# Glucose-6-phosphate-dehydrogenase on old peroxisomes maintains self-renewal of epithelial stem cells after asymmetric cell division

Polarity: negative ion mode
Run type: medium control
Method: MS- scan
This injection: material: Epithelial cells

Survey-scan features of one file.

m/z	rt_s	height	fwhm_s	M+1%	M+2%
431.000	39	7.0e2	22	-	-
441.100	42	1.1e3	11	-	-
475.200	50	3.4e4	17	-	-
404.800	98	3.0e2	25	-	-
475.200	123	1.0e3	22	-	-
475.200	163	5.3e2	25	-	-
641.400	171	1.1e3	22	-	-
484.200	179	1.5e3	17	-	-
573.400	202	7.8e3	20	-	-
574.200	272	4.4e2	22	-	-
734.600	300	8.0e2	11	-	-
401.000	362	3.2e2	22	-	-
402.000	533	4.7e2	22	-	-
588.800	544	4.4e2	22	-	-
594.400	578	3.1e3	14	-	-
876.400	628	1.5e3	22	-	-
782.600	664	2.2e4	25	40	-
850.600	670	4.2e3	22	-	-
797.600	715	1.5e4	31	-	-
645.400	732	7.3e2	20	-	-
798.600	819	5.3e2	39	-	-
656.800	838	3.2e2	28	-	-
520.800	850	1.4e3	36	-	-
656.800	925	4.9e2	22	-	-
453.000	1144	5.9e2	25	-	-
520.800	1200	1.2e3	67	-	-
588.800	1200	8.0e2	34	-	-
400.800	1225	4.6e2	25	-	-
442.800	1231	6.0e2	48	-	-
453.000	1253	6.5e2	14	-	-
656.800	1256	3.9e2	20	-	-
578.800	1293	6.2e2	25	-	-
442.700	1295	6.6e2	14	-	-
656.800	1323	5.1e2	22	-	-
435.800	1335	3.9e2	22	-	-
436.000	1363	3.8e2	28	-	-
578.700	1374	7.6e2	22	-	-
442.800	1408	7.7e2	22	-	-
714.700	1436	5.4e2	14	-	-
402.000	1447	7.2e2	14	-	-
588.800	1478	1.3e3	34	-	-
646.800	1489	8.7e2	22	-	-
453.000	1511	1.3e3	22	-	-
656.800	1562	7.7e2	17	-	-
860.800	1587	6.5e2	25	-	-
